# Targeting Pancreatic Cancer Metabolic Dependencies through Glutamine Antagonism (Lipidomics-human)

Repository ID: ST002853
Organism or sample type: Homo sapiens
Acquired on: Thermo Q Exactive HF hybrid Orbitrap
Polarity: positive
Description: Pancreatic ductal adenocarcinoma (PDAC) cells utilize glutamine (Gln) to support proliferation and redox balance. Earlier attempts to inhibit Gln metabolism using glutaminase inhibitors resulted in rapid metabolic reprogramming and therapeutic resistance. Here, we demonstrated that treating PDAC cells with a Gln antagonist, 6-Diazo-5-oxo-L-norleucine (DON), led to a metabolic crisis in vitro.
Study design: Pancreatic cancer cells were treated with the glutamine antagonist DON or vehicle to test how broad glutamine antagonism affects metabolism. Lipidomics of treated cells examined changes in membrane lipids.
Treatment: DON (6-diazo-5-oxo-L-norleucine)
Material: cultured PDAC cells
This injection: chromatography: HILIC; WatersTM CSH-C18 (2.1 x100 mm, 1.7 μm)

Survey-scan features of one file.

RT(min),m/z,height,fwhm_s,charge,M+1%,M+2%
11.54,77.7282,1.9e5,9,-,-,-
11.54,80.0502,1.8e5,23,-,-,-
11.54,212.0398,8.4e4,34,-,-,-
11.54,142.0323,8.4e4,12,-,-,-
11.54,102.0372,7.7e4,15,-,-,-
11.54,226.0377,7.0e4,16,-,-,-
11.54,153.0710,5.9e4,12,-,-,-
11.54,485.7044,5.4e4,18,-,-,-
11.54,148.4557,5.3e4,13,-,-,-
11.54,519.0540,5.1e4,13,-,-,-
11.54,355.0422,4.4e4,12,-,-,-
11.54,515.0724,4.3e4,13,-,-,-
11.54,384.1146,2.8e4,5,-,-,-
11.56,77.7629,1.4e5,9,-,-,-
11.56,121.4252,1.2e5,8,-,-,-
11.56,85.0421,9.0e4,17,-,-,-
11.56,102.0367,8.8e4,11,-,-,-
11.56,411.0305,7.2e4,27,-,-,-
11.56,251.0002,6.5e4,19,-,-,-
11.56,116.0168,6.4e4,16,-,-,-
11.56,365.1051,6.1e4,16,-,-,-
11.56,121.4418,4.4e4,37,-,-,-
11.56,75.0320,4.3e4,12,-,-,-
11.56,129.6985,4.1e4,22,-,-,-
11.56,121.4554,3.8e4,12,-,-,-
11.56,121.4984,3.7e4,8,-,-,-
11.56,408.0498,3.0e4,13,-,-,-
11.56,103.0630,2.9e4,13,-,-,-
11.56,329.0049,2.8e4,18,-,-,-
11.56,77.7974,2.7e4,37,-,-,-
11.56,339.3447,2.5e4,35,-,-,-
11.59,121.4680,1.6e5,6,-,-,-
11.59,493.0904,1.6e5,13,-,-,-
11.59,107.0658,1.5e5,14,-,-,-
11.59,77.7626,1.4e5,17,-,-,-
11.59,147.6333,1.1e5,13,-,-,-
11.59,148.4896,1.0e5,8,-,-,-
11.59,352.0544,9.2e4,22,-,-,-
11.59,77.7163,7.8e4,15,-,-,-
11.59,99.0558,6.6e4,23,-,-,-
11.59,72.0452,6.4e4,11,-,-,-
11.59,121.4650,6.4e4,9,-,-,-
11.59,268.0603,6.1e4,21,-,-,-
11.59,295.1134,6.1e4,8,-,-,-
11.59,486.0537,6.0e4,11,-,-,-
11.59,147.6669,5.3e4,17,-,-,-
11.59,330.1821,4.9e4,18,-,-,-
11.59,121.4760,4.1e4,38,-,-,-
11.59,121.4872,4.0e4,39,-,-,-
11.59,88.0224,4.0e4,33,-,-,-
11.59,306.8105,3.7e4,18,-,-,-
11.59,77.7438,3.4e4,38,-,-,-
11.59,252.9974,3.2e4,15,-,-,-
11.59,140.9972,2.8e4,27,-,-,-
11.62,170.0425,2.3e5,15,-,-,-
11.62,77.7515,1.9e5,11,-,-,-
11.62,340.0275,1.7e5,11,-,-,-
11.62,192.0243,9.9e4,20,-,-,-
11.62,517.0568,8.4e4,15,-,-,-
11.62,77.7063,8.1e4,20,-,-,-
11.62,121.4785,6.3e4,17,-,-,-
11.62,121.5018,5.9e4,19,-,-,-
11.62,77.7403,5.9e4,29,-,-,-
11.62,121.4023,5.7e4,21,-,-,-
11.62,77.7450,5.1e4,24,-,-,-
11.62,331.0696,3.8e4,15,-,-,-
11.62,77.7858,3.6e4,34,-,-,-
11.62,121.5352,3.6e4,18,-,-,-
11.62,241.1544,3.6e4,13,-,-,-
11.62,85.0526,3.2e4,10,-,-,-
11.62,799.1991,3.2e4,12,-,-,-
11.64,121.4695,2.2e5,8,-,-,-
11.64,130.0224,2.1e5,12,-,-,-
11.64,183.4814,2.0e5,20,-,-,-
11.64,184.6679,2.0e5,12,-,-,-
11.64,77.7631,1.6e5,15,-,-,-
11.64,77.7177,1.6e5,9,-,-,-
11.64,491.1567,1.4e5,22,-,-,-
11.64,121.5139,1.3e5,9,-,-,-
11.64,166.9803,1.2e5,43,-,-,-
11.64,121.4254,1.2e5,8,-,-,-
11.64,239.1486,1.1e5,80,-,-,-
11.64,102.0743,9.0e4,16,-,-,-
11.64,439.1414,8.7e4,13,-,-,-
11.64,486.0631,8.2e4,16,-,-,-
11.64,77.7573,7.3e4,17,-,-,-
11.64,121.4042,7.1e4,24,-,-,-
11.64,186.0072,7.0e4,10,-,-,-
11.64,361.0551,6.7e4,12,-,-,-
11.64,371.0074,6.6e4,22,-,-,-
11.64,77.7747,5.7e4,26,-,-,-
11.64,221.1132,4.4e4,12,-,-,-
11.64,168.0691,4.4e4,50,-,-,-
11.64,77.6953,4.3e4,27,-,-,-
11.64,77.7218,4.2e4,35,-,-,-
11.64,521.0867,3.9e4,16,-,-,-
11.64,228.0371,3.8e4,14,-,-,-
11.64,80.9735,3.6e4,10,-,-,-
11.64,127.1231,2.9e4,18,-,-,-
11.67,77.7174,1.4e5,15,-,-,-
